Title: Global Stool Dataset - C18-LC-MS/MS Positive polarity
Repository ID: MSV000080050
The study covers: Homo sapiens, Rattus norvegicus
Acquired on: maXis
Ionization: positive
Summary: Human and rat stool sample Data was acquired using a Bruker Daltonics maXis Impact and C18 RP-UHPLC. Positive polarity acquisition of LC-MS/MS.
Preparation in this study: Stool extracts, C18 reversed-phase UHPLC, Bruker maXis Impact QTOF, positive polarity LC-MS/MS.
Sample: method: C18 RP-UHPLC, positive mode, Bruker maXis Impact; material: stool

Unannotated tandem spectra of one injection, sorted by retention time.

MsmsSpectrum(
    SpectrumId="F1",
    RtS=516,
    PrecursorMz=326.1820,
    msms=[
    (131.0526,999),
    (165.1178,617),
    (98.0632,458),
    (150.0933,426),
    (103.0577,402),
    (326.1837,397),
    (161.0615,324),
    (166.1252,136),
    (136.0770,104),
    (135.0479,97),
    (255.1479,89),
    (197.1007,88),
    (164.1126,85),
    (137.0880,84),
    (132.0562,73),
    (122.0639,65),
    (179.0904,56),
    (227.1131,56)
]
)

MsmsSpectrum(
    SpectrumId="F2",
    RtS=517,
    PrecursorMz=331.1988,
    msms=[
    (215.1115,999),
    (267.1797,544),
    (285.1914,465),
    (191.1117,372),
    (225.1314,338),
    (173.0631,307),
    (197.1002,236),
    (243.1454,209),
    (245.1586,196),
    (229.1295,196),
    (149.0625,165),
    (216.1148,162),
    (163.0804,150),
    (217.1239,141),
    (169.1047,135),
    (211.1138,126),
    (226.1342,115),
    (157.0665,112)
]
)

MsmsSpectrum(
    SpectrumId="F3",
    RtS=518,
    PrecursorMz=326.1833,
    msms=[
    (131.0529,999),
    (165.1182,811),
    (150.0948,682),
    (161.0637,344),
    (98.0629,343),
    (103.0570,290),
    (326.1827,181),
    (166.1229,117),
    (132.0547,110),
    (227.1096,90),
    (137.0859,82),
    (136.0778,82),
    (124.0768,76),
    (135.0472,74),
    (187.0798,69),
    (150.1281,63),
    (99.0648,58),
    (151.0962,51)
]
)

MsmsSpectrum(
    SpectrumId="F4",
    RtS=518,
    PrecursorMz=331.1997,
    msms=[
    (215.1108,999),
    (285.1926,907),
    (225.1347,573),
    (191.1118,570),
    (267.1804,532),
    (243.1419,397),
    (197.1016,331),
    (173.0637,313),
    (229.1273,290),
    (203.1124,264),
    (216.1176,226),
    (205.1293,212),
    (217.1247,193),
    (187.0804,183),
    (175.0789,147),
    (286.1974,146),
    (268.1868,145),
    (169.1062,142)
]
)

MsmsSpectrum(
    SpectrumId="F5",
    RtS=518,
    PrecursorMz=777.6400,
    msms=[
    (777.6406,999),
    (775.6290,260),
    (180.1082,39),
    (168.1024,36),
    (449.3036,35),
    (357.2840,35),
    (312.1651,32),
    (155.0707,31),
    (389.2788,31),
    (293.1933,30),
    (227.1565,29),
    (656.2614,28),
    (342.1720,26),
    (378.2122,26),
    (465.3152,26),
    (183.1233,26),
    (663.3688,25),
    (209.1139,25)
]
)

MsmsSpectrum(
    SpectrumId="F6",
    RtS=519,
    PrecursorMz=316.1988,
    msms=[
    (135.0477,999),
    (112.0791,121),
    (136.0513,110),
    (316.1955,102),
    (194.1567,84),
    (213.0951,74),
    (168.1425,69),
    (187.0791,68),
    (231.1086,41),
    (159.0829,36),
    (154.1263,35),
    (183.0845,30),
    (155.0873,30)
]
)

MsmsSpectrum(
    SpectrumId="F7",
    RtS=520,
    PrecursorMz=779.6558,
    msms=[
    (779.6554,999),
    (777.6421,203),
    (776.6205,43),
    (357.2910,40),
    (775.6157,21),
    (180.1076,15),
    (777.7298,13),
    (371.2522,13),
    (705.4485,13),
    (375.2486,12),
    (293.2031,12),
    (385.3388,12),
    (227.1323,10),
    (772.6160,10),
    (177.0940,10),
    (316.2002,10),
    (339.2780,10),
    (136.1136,10)
]
)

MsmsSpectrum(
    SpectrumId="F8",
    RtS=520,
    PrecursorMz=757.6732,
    msms=[
    (149.1358,999),
    (649.6058,970),
    (163.1509,744),
    (109.1037,602),
    (177.1677,545),
    (650.6129,524),
    (135.1207,511),
    (203.1838,504),
    (153.1313,483),
    (121.1041,480),
    (191.1833,439),
    (95.0885,416),
    (123.1196,351),
    (127.1136,336),
    (277.2572,325),
    (217.1997,319),
    (133.1030,291),
    (107.0895,285)
]
)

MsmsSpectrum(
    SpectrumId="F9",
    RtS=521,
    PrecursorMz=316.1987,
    msms=[
    (135.0477,999),
    (112.0783,132),
    (136.0503,105),
    (194.1596,95),
    (316.1999,93),
    (187.0782,85),
    (131.0514,51),
    (183.0859,49),
    (168.1424,46),
    (213.0957,34),
    (159.0829,33),
    (231.1056,32),
    (149.0621,32)
]
)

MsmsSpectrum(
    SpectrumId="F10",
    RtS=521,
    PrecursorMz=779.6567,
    msms=[
    (779.6567,999),
    (777.6398,170),
    (776.6268,34),
    (775.6245,23),
    (357.2887,17),
    (638.4319,15),
    (565.2913,15),
    (180.1070,14),
    (777.5378,14),
    (656.4292,12),
    (724.2943,10),
    (375.2669,9),
    (181.1102,9),
    (761.6631,9),
    (734.3110,8),
    (109.1032,8),
    (234.1174,8),
    (777.1699,8)
]
)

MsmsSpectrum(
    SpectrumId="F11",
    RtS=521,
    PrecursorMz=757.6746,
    msms=[
    (649.6063,999),
    (109.1049,717),
    (163.1519,699),
    (650.6090,578),
    (149.1359,575),
    (177.1669,476),
    (203.1839,463),
    (135.1211,428),
    (153.1317,374),
    (189.1671,369),
    (121.1041,350),
    (137.1335,346),
    (123.1201,334),
    (277.2618,304),
    (175.1515,301),
    (217.2002,297),
    (127.1155,276),
    (161.1380,264)
]
)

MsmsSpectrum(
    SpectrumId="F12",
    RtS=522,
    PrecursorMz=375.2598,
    msms=[
    (375.2590,999),
    (357.2866,603),
    (147.1201,523),
    (161.1355,516),
    (355.2706,446),
    (133.1032,426),
    (121.1032,406),
    (135.1203,336),
    (119.0887,280),
    (189.1673,280),
    (159.1203,269),
    (195.1394,266),
    (215.1846,262),
    (247.1741,253),
    (149.1360,249),
    (107.0875,244),
    (337.2624,243),
    (171.1193,237)
]
)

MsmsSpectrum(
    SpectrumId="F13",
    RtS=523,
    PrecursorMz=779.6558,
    msms=[
    (777.6408,999),
    (779.6564,697),
    (776.6249,32)
]
)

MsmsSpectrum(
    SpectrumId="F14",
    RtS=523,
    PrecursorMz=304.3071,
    msms=[
    (212.2408,999),
    (304.3065,682),
    (91.0567,306),
    (213.2421,160),
    (180.1012,155),
    (181.1151,138),
    (121.1014,137),
    (145.1031,131),
    (107.0887,130),
    (223.1210,126),
    (216.1177,107),
    (265.1897,102),
    (199.1547,88),
    (209.1113,86),
    (253.1171,85),
    (237.1169,84),
    (135.1241,82),
    (158.0653,82)
]
)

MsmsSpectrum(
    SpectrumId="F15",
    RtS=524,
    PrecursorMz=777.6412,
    msms=[
    (777.6426,999),
    (775.6275,87),
    (180.1075,22),
    (367.3093,18),
    (149.1342,12),
    (187.1510,11),
    (383.2290,11),
    (357.2928,10),
    (123.1189,10),
    (775.5257,9),
    (465.2355,9),
    (633.4014,9),
    (107.0916,9),
    (385.3167,9),
    (299.1683,8),
    (307.2325,8),
    (773.3459,8),
    (774.6126,8)
]
)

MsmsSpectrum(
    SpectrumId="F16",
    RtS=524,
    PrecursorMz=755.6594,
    msms=[
    (629.5825,999),
    (149.1353,871),
    (630.5851,766),
    (135.1196,670),
    (109.1037,601),
    (177.1674,573),
    (121.1045,566),
    (203.1841,484),
    (163.1521,437),
    (175.1527,419),
    (161.1365,397),
    (217.2005,396),
    (147.1207,384),
    (137.1369,365),
    (159.1198,345),
    (191.1840,344),
    (133.1040,334),
    (107.0896,333)
]
)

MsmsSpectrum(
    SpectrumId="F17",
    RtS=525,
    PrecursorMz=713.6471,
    msms=[
    (149.1354,999),
    (121.1049,632),
    (189.1686,579),
    (177.1654,573),
    (109.1039,535),
    (163.1507,511),
    (231.2166,484),
    (191.1839,445),
    (123.1203,442),
    (135.1196,355),
    (180.1031,332),
    (137.1364,321),
    (203.1830,317),
    (205.2006,317),
    (605.5850,316),
    (245.2315,306),
    (165.1681,304),
    (217.2016,304)
]
)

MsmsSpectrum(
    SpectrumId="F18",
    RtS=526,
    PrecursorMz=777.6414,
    msms=[
    (777.6412,999),
    (775.6234,73),
    (357.2873,15),
    (358.2902,11),
    (215.1807,10),
    (155.0771,10),
    (349.2979,10),
    (367.3072,10),
    (775.5164,8),
    (240.2729,8),
    (368.3148,8),
    (731.4267,8),
    (180.1037,8),
    (287.1381,8),
    (424.3123,7),
    (347.2051,7),
    (119.0507,7),
    (149.1381,7)
]
)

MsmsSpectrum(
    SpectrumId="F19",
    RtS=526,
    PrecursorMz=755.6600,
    msms=[
    (629.5834,999),
    (149.1366,860),
    (203.1841,535),
    (135.1196,532),
    (121.1043,529),
    (163.1525,500),
    (109.1046,461),
    (630.5845,460),
    (133.1034,449),
    (217.2003,441),
    (175.1527,438),
    (189.1688,435),
    (647.5962,429),
    (123.1212,421),
    (161.1358,412),
    (177.1673,407),
    (187.1529,332),
    (147.1205,330)
]
)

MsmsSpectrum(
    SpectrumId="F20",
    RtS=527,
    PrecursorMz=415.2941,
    msms=[
    (415.2932,999),
    (119.0885,304),
    (357.2908,207),
    (147.1214,173),
    (413.2741,163),
    (188.1601,155),
    (397.3145,141),
    (168.1043,140),
    (173.1332,124),
    (273.2276,115),
    (215.1840,112),
    (239.1302,112),
    (257.1977,112),
    (235.1780,111),
    (107.0877,103),
    (135.1191,102),
    (175.1537,102),
    (137.1011,99)
]
)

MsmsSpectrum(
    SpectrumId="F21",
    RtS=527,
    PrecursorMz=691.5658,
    msms=[
    (691.5671,999),
    (377.2826,125),
    (180.1028,84),
    (375.2625,72),
    (415.2894,57),
    (689.4611,56),
    (379.2932,55),
    (135.1194,52),
    (689.5518,50),
    (315.2397,49),
    (305.1955,44),
    (551.3362,44),
    (137.0674,42),
    (378.2739,40),
    (380.2940,40),
    (277.2217,39),
    (173.1313,38),
    (227.1257,38)
]
)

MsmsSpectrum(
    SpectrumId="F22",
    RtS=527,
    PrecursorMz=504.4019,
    msms=[
    (504.4015,999),
    (104.1099,785),
    (132.1046,212),
    (105.1142,42),
    (133.1107,24),
    (123.1208,24)
]
)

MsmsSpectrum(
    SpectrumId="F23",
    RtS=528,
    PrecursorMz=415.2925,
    msms=[
    (415.2924,999),
    (119.0861,337),
    (413.2817,295),
    (357.2862,269),
    (217.1960,260),
    (397.3252,222),
    (107.0898,218),
    (161.1352,203),
    (105.0723,192),
    (109.0648,182),
    (203.1829,178),
    (147.1246,174),
    (133.1032,163),
    (119.1014,162),
    (109.1034,159),
    (199.1556,159),
    (131.0889,154),
    (175.1512,152)
]
)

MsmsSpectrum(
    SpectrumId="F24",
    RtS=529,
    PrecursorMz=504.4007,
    msms=[
    (504.4020,999),
    (104.1100,836),
    (132.1041,261),
    (501.3670,114),
    (502.3711,106),
    (105.1135,48),
    (165.0956,45),
    (133.1059,44),
    (241.1986,41),
    (488.4157,39),
    (161.1375,38),
    (167.1105,38),
    (471.3557,37),
    (219.1466,34),
    (149.0967,33),
    (119.0874,31),
    (219.2145,31),
    (171.1213,28)
]
)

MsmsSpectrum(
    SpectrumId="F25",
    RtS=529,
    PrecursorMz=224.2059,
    msms=[
    (224.2070,999),
    (168.1416,219),
    (151.1097,186),
    (105.0728,177),
    (165.0721,159),
    (98.0611,154),
    (95.0516,115),
    (154.1262,113),
    (138.1338,112),
    (179.1125,110),
    (111.9715,107),
    (112.0791,107),
    (121.0892,104),
    (95.0909,101),
    (161.1285,101),
    (109.0690,100),
    (109.0976,98),
    (169.1444,98)
]
)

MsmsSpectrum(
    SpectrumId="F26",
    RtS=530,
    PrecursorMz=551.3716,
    msms=[
    (180.1065,999),
    (136.1160,284),
    (259.1871,200),
    (181.1082,160),
    (260.1868,101),
    (426.2868,76),
    (305.1913,71),
    (427.2886,57),
    (301.1959,56),
    (126.0934,50),
    (137.1173,45),
    (135.1206,43),
    (110.0781,40),
    (149.1368,38),
    (203.1852,37),
    (121.1001,34),
    (177.1365,34),
    (145.1031,34)
]
)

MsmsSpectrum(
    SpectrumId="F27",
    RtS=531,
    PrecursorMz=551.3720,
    msms=[
    (180.1057,999),
    (136.1156,280),
    (259.1861,193),
    (181.1079,146),
    (426.2869,82),
    (305.1961,68),
    (224.2085,66),
    (126.0947,63),
    (134.1002,62),
    (301.1943,54),
    (549.3802,49),
    (123.1218,47),
    (225.2125,47),
    (135.1196,46),
    (300.1882,40),
    (149.1377,39),
    (163.1560,39),
    (261.1957,39)
]
)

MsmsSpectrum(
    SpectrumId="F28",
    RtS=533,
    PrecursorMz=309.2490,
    msms=[
    (141.0725,999),
    (169.0682,936),
    (227.0743,448),
    (197.0640,406),
    (199.0786,309),
    (138.0951,139),
    (131.0514,114),
    (115.0569,63),
    (185.0650,60),
    (95.0894,50),
    (112.0778,49),
    (170.0711,48),
    (209.0607,47),
    (103.0574,47),
    (109.1042,46),
    (161.0685,46),
    (164.1102,46),
    (107.0895,44)
]
)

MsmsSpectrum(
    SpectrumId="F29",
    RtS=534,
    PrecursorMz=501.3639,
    msms=[
    (501.3684,999),
    (499.3873,266),
    (499.3667,219),
    (104.1091,180),
    (133.1051,154),
    (337.2786,107),
    (221.1449,92),
    (95.0884,91),
    (191.1164,91),
    (211.1538,83),
    (159.1199,79),
    (289.1736,78),
    (132.1063,77),
    (219.1529,75),
    (161.1354,68),
    (148.1276,67),
    (187.1535,66),
    (319.2388,66)
]
)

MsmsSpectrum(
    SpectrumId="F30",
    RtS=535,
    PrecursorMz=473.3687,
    msms=[
    (191.1828,999),
    (189.1684,431),
    (187.1541,384),
    (165.0935,356),
    (233.1622,326),
    (203.1861,323),
    (205.1616,318),
    (217.1657,296),
    (162.1366,292),
    (175.1490,280),
    (159.1219,277),
    (149.0983,265),
    (471.3229,265),
    (161.1355,264),
    (109.1014,260),
    (219.1788,257),
    (192.1925,254),
    (201.1695,240)
]
)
